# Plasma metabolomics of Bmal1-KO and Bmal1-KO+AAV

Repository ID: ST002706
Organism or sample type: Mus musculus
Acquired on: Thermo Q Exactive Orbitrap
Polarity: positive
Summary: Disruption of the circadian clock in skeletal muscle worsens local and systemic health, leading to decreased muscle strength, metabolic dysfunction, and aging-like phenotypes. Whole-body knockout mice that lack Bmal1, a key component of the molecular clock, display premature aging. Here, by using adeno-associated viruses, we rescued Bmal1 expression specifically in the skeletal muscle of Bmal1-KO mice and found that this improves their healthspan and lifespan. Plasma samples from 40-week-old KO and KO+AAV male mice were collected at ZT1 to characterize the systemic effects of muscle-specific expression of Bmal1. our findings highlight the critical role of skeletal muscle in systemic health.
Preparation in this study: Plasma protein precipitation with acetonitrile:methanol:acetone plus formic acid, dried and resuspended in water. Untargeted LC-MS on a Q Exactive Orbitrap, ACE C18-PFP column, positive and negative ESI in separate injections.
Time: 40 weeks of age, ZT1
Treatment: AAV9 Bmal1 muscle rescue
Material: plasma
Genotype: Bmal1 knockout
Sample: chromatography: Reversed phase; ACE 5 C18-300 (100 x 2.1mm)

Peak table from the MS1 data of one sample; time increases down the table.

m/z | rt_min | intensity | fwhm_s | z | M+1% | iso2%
164.068 | 1.68 | 1.3e5 | 5 | - | - | -
156.042 | 1.68 | 8.0e5 | 9 | - | - | -
132.077 | 1.68 | 4.6e5 | 1 | - | - | -
159.008 | 1.68 | 3.2e5 | 3 | - | - | -
147.076 | 1.68 | 2.8e5 | 1 | - | - | -
198.097 | 1.68 | 1.2e5 | 1 | - | - | -
126.022 | 1.68 | 1.1e5 | 1 | - | - | -
142.086 | 1.69 | 3.3e5 | 5 | 1 | 8 | -
137.026 | 1.69 | 2.7e5 | 3 | - | - | -
229.045 | 1.69 | 4.0e5 | 6 | - | - | -
187.144 | 1.69 | 1.9e5 | 4 | 1 | 10 | -
256.128 | 1.69 | 1.9e5 | 3 | 1 | 11 | -
113.057 | 1.69 | 1.7e5 | 3 | - | - | -
113.024 | 1.70 | 4.0e5 | 5 | 1 | 7 | -
157.047 | 1.70 | 2.4e5 | 4 | - | - | -
73.065 | 1.70 | 2.3e5 | 4 | - | - | -
155.081 | 1.71 | 1.1e5 | 3 | - | - | -
162.076 | 1.71 | 1.0e5 | 5 | - | - | -
263.171 | 1.72 | 3.6e5 | 3 | 1 | 10 | -
219.097 | 1.72 | 1.4e5 | 3 | - | - | -
163.965 | 1.72 | 1.1e5 | 44 | - | - | -
139.050 | 1.73 | 5.6e5 | 3 | 1 | 7 | -
141.066 | 1.73 | 2.4e5 | 3 | - | - | -
210.076 | 1.73 | 1.2e5 | 5 | - | - | -
217.129 | 1.74 | 1.5e5 | 3 | - | - | -
85.102 | 1.74 | 1.0e5 | 1 | - | - | -
487.177 | 1.75 | 6.8e5 | 2 | 1 | 22 | 5
226.068 | 1.75 | 1.3e5 | 5 | - | - | -
136.037 | 1.75 | 1.3e5 | 4 | - | - | -
266.074 | 1.75 | 6.2e5 | 4 | 1 | 9 | -
509.159 | 1.75 | 5.5e5 | 3 | 1 | 21 | 5
383.153 | 1.75 | 4.6e5 | 4 | 1 | 18 | -
138.055 | 1.75 | 2.3e5 | 4 | - | - | -
139.963 | 1.75 | 1.0e5 | 54 | - | - | -
130.008 | 1.76 | 2.8e5 | 53 | - | - | -
148.060 | 1.76 | 2.5e5 | 4 | - | - | -
198.087 | 1.76 | 1.8e5 | 3 | - | - | -
282.048 | 1.76 | 1.7e5 | 5 | - | - | -
348.069 | 1.77 | 7.7e5 | 4 | 1 | 11 | -
184.985 | 1.77 | 3.2e5 | 54 | - | - | -
102.055 | 1.77 | 1.7e5 | 4 | - | - | -
131.034 | 1.78 | 3.5e5 | 4 | 1 | 6 | -
312.110 | 1.79 | 4.4e5 | 4 | 1 | 13 | -
151.035 | 1.81 | 1.1e5 | 43 | - | - | -
261.071 | 1.81 | 1.6e5 | 7 | - | - | -
162.058 | 1.81 | 1.6e5 | 4 | - | - | -
226.082 | 1.81 | 1.2e5 | 3 | - | - | -
155.031 | 1.83 | 2.3e5 | 3 | - | - | -
213.123 | 1.83 | 4.2e5 | 3 | 1 | 11 | 4
140.032 | 1.84 | 9.9e5 | 3 | 1 | 4 | -
90.055 | 1.84 | 5.0e5 | 4 | - | - | -
100.040 | 1.84 | 2.7e5 | 4 | - | - | -
130.017 | 1.84 | 1.0e5 | 44 | - | - | -
210.087 | 1.84 | 2.6e5 | 3 | - | - | -
176.164 | 1.84 | 1.4e5 | 4 | - | - | -
129.066 | 1.85 | 3.0e5 | 4 | - | - | -
151.047 | 1.86 | 4.3e5 | 3 | - | - | -
158.117 | 1.86 | 7.0e5 | 5 | 1 | 8 | -
182.985 | 1.86 | 4.6e5 | 54 | - | - | -
258.144 | 1.86 | 2.7e5 | 4 | 1 | 13 | -
161.969 | 1.86 | 2.6e5 | 45 | - | - | -
215.066 | 1.86 | 1.4e5 | 4 | - | - | -
180.099 | 1.86 | 1.3e5 | 5 | - | - | -
146.117 | 1.88 | 6.8e5 | 4 | 1 | 8 | -
172.096 | 1.88 | 1.4e5 | 4 | - | - | -
83.022 | 1.89 | 1.6e5 | 24 | - | - | -
274.139 | 1.89 | 1.4e5 | 6 | - | - | -
162.076 | 1.90 | 5.4e5 | 4 | - | - | -
184.058 | 1.90 | 2.1e5 | 4 | - | - | -
120.066 | 1.90 | 1.8e5 | 4 | - | - | -
105.055 | 1.90 | 1.4e5 | 3 | - | - | -
186.980 | 1.90 | 1.2e5 | 53 | - | - | -
86.060 | 1.90 | 1.1e5 | 5 | - | - | -
172.040 | 1.91 | 6.8e5 | 4 | 1 | 6 | 5
257.146 | 1.91 | 1.2e5 | 9 | - | - | -
156.042 | 1.91 | 4.3e5 | 10 | - | - | -
125.002 | 1.91 | 1.2e5 | 25 | - | - | -
148.096 | 1.94 | 2.1e5 | 4 | - | - | -
247.057 | 1.96 | 1.7e5 | 3 | - | - | -
153.546 | 1.96 | 1.3e5 | 3 | - | - | -
109.029 | 1.96 | 1.2e5 | 4 | - | - | -
439.178 | 1.96 | 1.7e5 | 3 | 1 | 21 | -
229.974 | 1.96 | 1.4e5 | 3 | - | - | -
84.045 | 1.96 | 4.4e5 | 4 | 1 | 6 | -
210.076 | 1.96 | 3.8e5 | 3 | 1 | 10 | -
145.049 | 1.96 | 3.4e5 | 5 | - | - | -
360.126 | 1.96 | 1.4e5 | 2 | - | - | -
338.143 | 1.97 | 1.3e5 | 2 | - | - | -
110.060 | 1.97 | 1.1e5 | 3 | - | - | -
226.128 | 1.97 | 4.1e5 | 3 | 1 | 10 | -
163.060 | 1.97 | 1.7e5 | 5 | - | - | -
259.092 | 1.98 | 4.8e5 | 3 | 1 | 12 | -
298.077 | 1.98 | 2.9e5 | 3 | 1 | 16 | -
127.039 | 1.98 | 2.7e5 | 8 | - | - | -
377.129 | 1.98 | 2.5e5 | 3 | 1 | 15 | -
155.045 | 1.98 | 3.9e5 | 3 | 1 | 7 | -
122.060 | 1.98 | 1.2e5 | 3 | - | - | -
252.987 | 1.99 | 2.0e5 | 4 | - | - | -
390.982 | 1.99 | 1.7e5 | 3 | 1 | 17 | 20
157.060 | 1.99 | 1.7e5 | 10 | - | - | -
375.010 | 1.99 | 1.3e5 | 3 | - | - | -
141.040 | 1.99 | 1.1e5 | 3 | - | - | -
397.043 | 1.99 | 1.1e5 | 2 | - | - | -
242.113 | 1.99 | 4.7e5 | 4 | - | - | -
315.079 | 1.99 | 3.3e5 | 5 | - | - | -
267.952 | 1.99 | 1.9e5 | 4 | - | - | -
207.012 | 1.99 | 1.6e5 | 3 | - | - | -
359.045 | 1.99 | 1.5e5 | 3 | - | - | -
389.974 | 1.99 | 1.5e5 | 3 | - | - | -
268.959 | 1.99 | 1.4e5 | 4 | - | - | -
375.039 | 1.99 | 1.1e5 | 3 | - | - | -
170.032 | 1.99 | 8.9e5 | 3 | - | - | -
142.024 | 1.99 | 7.3e5 | 4 | 1 | 4 | -
270.998 | 2.00 | 1.9e5 | 5 | - | - | -
312.110 | 2.00 | 1.7e5 | 5 | - | - | -
125.986 | 2.00 | 5.0e5 | 45 | - | - | -
139.075 | 2.01 | 1.5e5 | 4 | - | - | -
100.040 | 2.02 | 2.7e5 | 4 | - | - | -
90.055 | 2.02 | 6.3e5 | 4 | - | - | -
290.134 | 2.02 | 2.1e5 | 3 | 1 | 15 | -
233.076 | 2.02 | 1.8e5 | 5 | - | - | -
200.139 | 2.02 | 1.8e5 | 4 | - | - | -
261.094 | 2.02 | 9.9e4 | 4 | - | - | -
225.048 | 2.03 | 3.0e5 | 8 | 1 | 9 | -
185.055 | 2.03 | 7.2e5 | 11 | - | - | -
203.066 | 2.03 | 5.7e5 | 12 | - | - | -
172.977 | 2.03 | 1.1e5 | 46 | - | - | -
158.003 | 2.05 | 2.9e5 | 51 | - | - | -
215.016 | 2.05 | 8.2e5 | 4 | 1 | 7 | 2
147.029 | 2.06 | 4.0e5 | 4 | 1 | 5 | -
210.060 | 2.06 | 2.3e5 | 4 | - | - | -
157.013 | 2.06 | 2.1e5 | 4 | - | - | -
139.002 | 2.06 | 1.9e5 | 4 | - | - | -
193.034 | 2.06 | 1.0e5 | 4 | - | - | -
129.018 | 2.06 | 8.5e5 | 4 | 1 | 5 | -
114.055 | 2.06 | 4.3e5 | 4 | 1 | 7 | -
175.023 | 2.06 | 2.4e5 | 4 | - | - | -
145.512 | 2.06 | 1.2e5 | 4 | - | - | -
154.047 | 2.06 | 5.7e5 | 5 | - | - | -
132.065 | 2.07 | 3.5e5 | 6 | 1 | 6 | -
156.966 | 2.08 | 9.9e4 | 44 | - | - | -
79.018 | 2.09 | 7.6e5 | 51 | - | - | -
90.526 | 2.09 | 7.4e5 | 45 | - | - | -
128.019 | 2.09 | 6.9e5 | 45 | - | - | -
230.149 | 2.09 | 5.1e5 | 3 | 1 | 10 | -
118.123 | 2.09 | 4.3e5 | 11 | - | - | -
143.997 | 2.09 | 2.2e5 | 42 | - | - | -
190.118 | 2.09 | 1.4e5 | 3 | - | - | -
147.076 | 2.09 | 1.2e5 | 3 | - | - | -
169.058 | 2.09 | 1.0e5 | 3 | - | - | -
175.003 | 2.09 | 7.1e5 | 3 | 1 | 3 | 5
135.011 | 2.09 | 4.0e5 | 3 | 1 | 4 | 4
153.021 | 2.09 | 1.8e5 | 3 | - | - | -
170.048 | 2.10 | 1.1e5 | 3 | - | - | -
247.128 | 2.10 | 1.0e5 | 4 | - | - | -
231.060 | 2.11 | 1.4e5 | 4 | - | - | -
175.107 | 2.11 | 1.0e5 | 3 | - | - | -
153.063 | 2.12 | 1.6e5 | 4 | - | - | -
121.040 | 2.12 | 1.1e5 | 3 | - | - | -
148.977 | 2.13 | 5.3e5 | 43 | - | - | -
88.024 | 2.13 | 8.5e5 | 17 | - | - | -
99.531 | 2.13 | 5.3e5 | 17 | - | - | -
200.972 | 2.13 | 1.5e5 | 46 | - | - | -
97.008 | 2.13 | 1.2e5 | 17 | - | - | -
189.086 | 2.14 | 2.3e5 | 5 | 1 | 8 | -
171.992 | 2.15 | 1.3e5 | 44 | - | - | -
189.122 | 2.15 | 1.0e5 | 4 | - | - | -
178.016 | 2.15 | 1.3e5 | 5 | - | - | -
231.097 | 2.16 | 3.2e5 | 5 | 1 | 9 | -
156.042 | 2.16 | 4.9e5 | 9 | 1 | 7 | -
247.139 | 2.16 | 1.9e5 | 3 | 1 | 10 | -
83.022 | 2.16 | 1.8e5 | 17 | - | - | -
148.018 | 2.16 | 1.1e5 | 43 | - | - | -
155.081 | 2.17 | 6.0e5 | 3 | 1 | 7 | -
128.070 | 2.17 | 1.8e5 | 4 | - | - | -
125.021 | 2.18 | 2.3e5 | 4 | - | - | -
176.971 | 2.19 | 3.8e5 | 42 | - | - | -
166.086 | 2.21 | 2.1e5 | 3 | 1 | 10 | -
216.050 | 2.21 | 1.1e5 | 5 | - | - | -
286.139 | 2.21 | 1.6e5 | 4 | 1 | 14 | -
102.970 | 2.22 | 1.3e5 | 39 | - | - | -
196.060 | 2.22 | 1.2e5 | 3 | - | - | -
105.003 | 2.22 | 1.4e5 | 17 | - | - | -
253.042 | 2.24 | 3.2e5 | 5 | 1 | 8 | -
167.074 | 2.25 | 1.4e5 | 3 | - | - | -
189.055 | 2.25 | 1.5e5 | 4 | - | - | -
191.040 | 2.27 | 2.3e5 | 5 | - | - | -
122.036 | 2.27 | 1.2e5 | 5 | - | - | -
221.023 | 2.28 | 1.1e5 | 4 | - | - | -
226.081 | 2.29 | 6.2e5 | 3 | 1 | 9 | -
221.981 | 2.29 | 3.7e5 | 5 | - | - | -
248.063 | 2.29 | 2.2e5 | 4 | 1 | 10 | -
264.037 | 2.29 | 1.2e5 | 3 | - | - | -
144.541 | 2.29 | 1.1e5 | 4 | - | - | -
204.979 | 2.29 | 8.0e5 | 5 | 1 | 8 | 17
217.987 | 2.29 | 2.3e5 | 4 | - | - | -
365.142 | 2.29 | 2.1e5 | 3 | 1 | 18 | -
263.020 | 2.29 | 7.2e5 | 3 | 1 | 9 | 17
351.095 | 2.29 | 6.0e5 | 3 | 1 | 15 | -
335.117 | 2.29 | 4.2e5 | 3 | 1 | 27 | -
247.048 | 2.29 | 3.5e5 | 4 | 1 | 9 | -
367.067 | 2.29 | 2.9e5 | 3 | 1 | 17 | 51
110.528 | 2.29 | 2.4e5 | 4 | - | - | -
218.995 | 2.29 | 1.9e5 | 3 | - | - | -
167.046 | 2.29 | 1.8e5 | 3 | 2 | 17 | -
293.053 | 2.29 | 1.7e5 | 4 | - | - | -
249.081 | 2.29 | 1.6e5 | 3 | - | - | -
265.059 | 2.29 | 1.4e5 | 3 | - | - | -
253.065 | 2.29 | 1.4e5 | 3 | - | - | -
357.065 | 2.29 | 1.3e5 | 3 | 1 | 17 | -
233.059 | 2.30 | 9.0e5 | 3 | 1 | 9 | -
366.059 | 2.30 | 6.0e5 | 3 | - | - | -
124.028 | 2.30 | 5.7e5 | 3 | - | - | -
337.105 | 2.30 | 3.2e5 | 3 | 1 | 12 | -
275.047 | 2.30 | 3.0e5 | 3 | 1 | 9 | -
193.028 | 2.30 | 2.7e5 | 5 | - | - | -
133.535 | 2.30 | 2.3e5 | 3 | - | - | -
99.021 | 2.30 | 1.9e5 | 3 | - | - | -
125.045 | 2.30 | 1.7e5 | 3 | - | - | -
277.076 | 2.30 | 1.3e5 | 3 | 1 | 22 | -
142.038 | 2.30 | 1.1e5 | 3 | - | - | -
143.001 | 2.30 | 1.4e5 | 4 | - | - | -
244.997 | 2.31 | 2.3e5 | 5 | - | - | -
176.553 | 2.31 | 2.2e5 | 3 | - | - | -
186.112 | 2.31 | 1.0e5 | 3 | - | - | -
314.122 | 2.31 | 2.9e5 | 3 | 1 | 19 | -
134.027 | 2.31 | 1.2e5 | 2 | - | - | -
173.029 | 2.32 | 2.9e5 | 6 | - | - | -
189.006 | 2.32 | 2.3e5 | 6 | - | - | -
182.030 | 2.32 | 1.1e5 | 3 | - | - | -
203.971 | 2.32 | 3.6e5 | 5 | - | - | -
302.094 | 2.32 | 9.9e4 | 1 | - | - | -
113.031 | 2.33 | 1.2e5 | 5 | - | - | -
176.065 | 2.33 | 5.7e5 | 5 | 1 | 8 | -
219.133 | 2.33 | 2.9e5 | 3 | - | - | -
81.070 | 2.33 | 1.3e5 | 52 | - | - | -
329.141 | 2.34 | 1.5e5 | 2 | - | - | -
285.178 | 2.34 | 2.2e5 | 3 | - | - | -
170.057 | 2.34 | 1.3e5 | 4 | - | - | -
111.081 | 2.34 | 1.0e5 | 49 | - | - | -
432.236 | 2.35 | 1.5e5 | 2 | - | - | -
119.085 | 2.35 | 1.1e5 | 3 | - | - | -
75.032 | 2.35 | 1.1e5 | 4 | - | - | -
101.060 | 2.35 | 4.6e5 | 88 | - | - | -
115.075 | 2.35 | 4.0e5 | 40 | - | - | -
87.094 | 2.35 | 3.0e5 | 3 | - | - | -
266.053 | 2.36 | 5.7e5 | 5 | 1 | 8 | -
83.061 | 2.36 | 2.2e5 | 10 | - | - | -
216.054 | 2.36 | 1.3e5 | 2 | - | - | -
127.076 | 2.36 | 1.1e5 | 2 | - | - | -
155.087 | 2.36 | 5.2e5 | 4 | - | - | -
477.169 | 2.36 | 5.6e5 | 4 | 1 | 21 | -
263.195 | 2.36 | 2.7e5 | 3 | - | - | -
79.018 | 2.37 | 6.2e5 | 3 | - | - | -
228.097 | 2.37 | 3.5e5 | 5 | - | - | -
86.076 | 2.37 | 2.2e5 | 3 | - | - | -
70.013 | 2.37 | 1.8e5 | 6 | - | - | -
367.157 | 2.38 | 5.7e5 | 6 | - | - | -
212.052 | 2.38 | 1.9e5 | 4 | - | - | -
372.100 | 2.38 | 1.2e5 | 16 | - | - | -
132.059 | 2.38 | 9.7e5 | 3 | 1 | 8 | -
190.070 | 2.38 | 4.2e5 | 4 | - | - | -
240.095 | 2.38 | 1.4e5 | 5 | - | - | -
130.050 | 2.38 | 1.8e5 | 5 | - | - | -
201.086 | 2.38 | 1.4e5 | 4 | - | - | -
218.112 | 2.39 | 2.0e5 | 4 | - | - | -
116.071 | 2.40 | 5.6e5 | 4 | - | - | -
230.149 | 2.40 | 3.4e5 | 8 | 1 | 11 | -
190.118 | 2.40 | 2.8e5 | 4 | - | - | -
257.146 | 2.40 | 2.0e5 | 10 | - | - | -
144.956 | 2.40 | 1.4e5 | 16 | - | - | -
176.029 | 2.41 | 1.1e5 | 4 | - | - | -
171.062 | 2.41 | 1.3e5 | 3 | - | - | -
132.066 | 2.41 | 8.2e5 | 4 | 1 | 7 | -
90.055 | 2.42 | 4.6e5 | 4 | - | - | -
114.055 | 2.42 | 2.0e5 | 5 | - | - | -
189.006 | 2.43 | 2.7e5 | 10 | - | - | -
230.124 | 2.43 | 1.0e5 | 3 | - | - | -
105.049 | 2.43 | 9.0e5 | 3 | 1 | 5 | -
149.018 | 2.43 | 2.7e5 | 3 | - | - | -
113.031 | 2.43 | 2.5e5 | 4 | - | - | -
155.003 | 2.43 | 1.2e5 | 4 | - | - | -
145.041 | 2.43 | 2.1e5 | 3 | - | - | -
144.541 | 2.44 | 1.1e5 | 2 | - | - | -
153.049 | 2.44 | 1.1e5 | 2 | - | - | -
262.013 | 2.44 | 1.0e5 | 3 | - | - | -
104.042 | 2.44 | 3.5e5 | 3 | - | - | -
160.038 | 2.44 | 1.5e5 | 3 | - | - | -
131.018 | 2.45 | 1.2e5 | 5 | - | - | -
167.028 | 2.46 | 1.1e5 | 3 | - | - | -
156.980 | 2.46 | 1.1e5 | 4 | - | - | -
223.020 | 2.47 | 1.4e5 | 4 | - | - | -
279.028 | 2.47 | 1.4e5 | 3 | - | - | -
147.012 | 2.47 | 7.0e5 | 3 | - | - | -
162.997 | 2.47 | 4.7e5 | 5 | - | - | -
73.029 | 2.47 | 3.6e5 | 4 | - | - | -
138.007 | 2.47 | 2.5e5 | 3 | - | - | -
213.979 | 2.47 | 2.3e5 | 4 | - | - | -
174.991 | 2.47 | 2.1e5 | 4 | - | - | -
407.997 | 2.47 | 1.9e5 | 2 | 1 | 21 | -
119.034 | 2.47 | 9.6e5 | 4 | 1 | 5 | -
117.518 | 2.47 | 5.1e5 | 4 | - | - | -
275.006 | 2.47 | 4.7e5 | 3 | 1 | 9 | -
290.979 | 2.47 | 2.3e5 | 3 | 1 | 10 | 19
108.513 | 2.47 | 2.3e5 | 4 | - | - | -
235.961 | 2.47 | 2.1e5 | 4 | - | - | -
207.007 | 2.47 | 1.8e5 | 4 | - | - | -
307.981 | 2.47 | 1.8e5 | 3 | - | - | -
259.029 | 2.47 | 1.7e5 | 3 | 1 | 21 | -
207.966 | 2.47 | 1.7e5 | 4 | - | - | -
393.033 | 2.47 | 1.6e5 | 3 | - | - | -
218.958 | 2.47 | 1.6e5 | 4 | - | - | -
120.020 | 2.47 | 1.2e5 | 4 | - | - | -
273.107 | 2.47 | 1.2e5 | 4 | - | - | -
179.013 | 2.47 | 1.2e5 | 4 | - | - | -
217.950 | 2.47 | 1.0e5 | 4 | - | - | -
187.008 | 2.47 | 1.0e5 | 4 | - | - | -
129.026 | 2.48 | 1.3e5 | 4 | - | - | -
394.017 | 2.49 | 1.3e5 | 5 | - | - | -
205.045 | 2.49 | 1.1e5 | 4 | - | - | -
277.000 | 2.50 | 2.0e5 | 5 | 1 | 9 | 24
245.050 | 2.50 | 1.3e5 | 5 | - | - | -
140.023 | 2.50 | 5.0e5 | 5 | - | - | -
261.027 | 2.50 | 2.9e5 | 6 | 1 | 8 | -
183.041 | 2.51 | 1.3e5 | 3 | - | - | -
183.051 | 2.51 | 1.1e5 | 4 | - | - | -
105.055 | 2.52 | 8.9e5 | 4 | 1 | 5 | -
133.033 | 2.52 | 7.8e5 | 3 | - | - | -
110.528 | 2.52 | 4.5e5 | 4 | - | - | -
176.051 | 2.52 | 3.9e5 | 2 | 2 | 14 | -
122.036 | 2.52 | 2.3e5 | 4 | - | - | -
233.059 | 2.52 | 2.3e5 | 3 | 1 | 10 | -
263.020 | 2.52 | 2.1e5 | 3 | 1 | 12 | 24
244.997 | 2.52 | 1.5e5 | 4 | - | - | -
83.022 | 2.52 | 1.4e5 | 11 | - | - | -
149.018 | 2.53 | 5.9e5 | 3 | 1 | 4 | -
204.979 | 2.53 | 5.0e5 | 4 | 1 | 6 | 17
262.012 | 2.53 | 3.7e5 | 3 | - | - | -
193.028 | 2.53 | 2.2e5 | 4 | - | - | -
173.029 | 2.53 | 2.0e5 | 5 | 1 | 9 | 13
247.048 | 2.53 | 1.9e5 | 3 | - | - | -
221.981 | 2.53 | 2.6e5 | 4 | - | - | -
191.039 | 2.53 | 2.1e5 | 5 | 1 | 15 | 13
203.971 | 2.53 | 2.0e5 | 4 | - | - | -
207.017 | 2.53 | 1.2e5 | 10 | - | - | -
288.154 | 2.54 | 3.2e5 | 4 | 1 | 14 | -
171.062 | 2.54 | 1.0e5 | 4 | - | - | -
86.060 | 2.55 | 1.5e5 | 6 | - | - | -
165.035 | 2.55 | 1.3e5 | 6 | - | - | -
159.969 | 2.57 | 8.3e5 | 11 | 1 | 3 | -
143.996 | 2.57 | 1.7e5 | 12 | - | - | -
88.023 | 2.58 | 7.3e5 | 8 | - | - | -
126.055 | 2.58 | 2.3e5 | 3 | - | - | -
148.018 | 2.58 | 1.1e5 | 9 | - | - | -
99.531 | 2.58 | 4.3e5 | 8 | - | - | -
146.117 | 2.58 | 1.8e5 | 3 | - | - | -
176.971 | 2.58 | 3.2e5 | 7 | - | - | -
129.066 | 2.58 | 1.4e5 | 4 | - | - | -
157.083 | 2.58 | 1.4e5 | 12 | - | - | -
162.967 | 2.58 | 1.3e5 | 10 | - | - | -
147.076 | 2.58 | 1.2e5 | 4 | - | - | -
171.992 | 2.59 | 1.3e5 | 9 | - | - | -
204.097 | 2.60 | 4.7e5 | 3 | 1 | 7 | -
113.071 | 2.60 | 3.8e5 | 5 | 1 | 12 | -
131.082 | 2.60 | 3.3e5 | 5 | - | - | -
373.134 | 2.60 | 3.1e5 | 3 | - | - | -
206.044 | 2.60 | 2.2e5 | 3 | 2 | 19 | -
185.055 | 2.60 | 1.3e5 | 4 | - | - | -
243.028 | 2.60 | 1.2e5 | 4 | - | - | -
159.076 | 2.60 | 7.9e5 | 4 | 1 | 7 | -
141.066 | 2.60 | 4.7e5 | 4 | 1 | 7 | -
142.531 | 2.60 | 3.4e5 | 3 | - | - | -
203.138 | 2.60 | 2.0e5 | 3 | - | - | -
207.037 | 2.60 | 1.1e5 | 3 | - | - | -
105.003 | 2.60 | 1.1e5 | 15 | - | - | -
79.018 | 2.60 | 6.8e5 | 19 | - | - | -
395.116 | 2.60 | 5.2e5 | 3 | 1 | 17 | -
149.023 | 2.60 | 1.6e5 | 16 | - | - | -
225.026 | 2.61 | 4.2e5 | 5 | - | - | -
131.023 | 2.61 | 1.9e5 | 4 | - | - | -
285.987 | 2.61 | 1.6e5 | 4 | - | - | -
328.228 | 2.62 | 1.8e5 | 2 | - | - | -
135.945 | 2.62 | 1.7e5 | 20 | - | - | -
70.013 | 2.62 | 2.1e5 | 2 | - | - | -
129.127 | 2.62 | 2.0e5 | 86 | - | - | -
299.194 | 2.62 | 1.8e5 | 2 | - | - | -
198.089 | 2.62 | 1.7e5 | 2 | - | - | -
143.162 | 2.62 | 1.6e5 | 2 | - | - | -
115.112 | 2.62 | 1.6e5 | 302 | - | - | -
83.086 | 2.62 | 1.1e5 | 16 | - | - | -
139.111 | 2.62 | 3.2e5 | 313 | - | - | -
439.080 | 2.62 | 2.2e5 | 2 | - | - | -
417.098 | 2.62 | 1.4e5 | 3 | - | - | -
148.039 | 2.62 | 1.0e5 | 11 | - | - | -
182.115 | 2.63 | 7.6e5 | 2 | 1 | 9 | -
95.153 | 2.63 | 4.0e5 | 3 | - | - | -
140.151 | 2.63 | 3.5e5 | 2 | - | - | -
164.146 | 2.63 | 3.4e5 | 3 | - | - | -
161.136 | 2.63 | 1.5e5 | 4 | - | - | -
123.080 | 2.63 | 1.0e5 | 15 | - | - | -
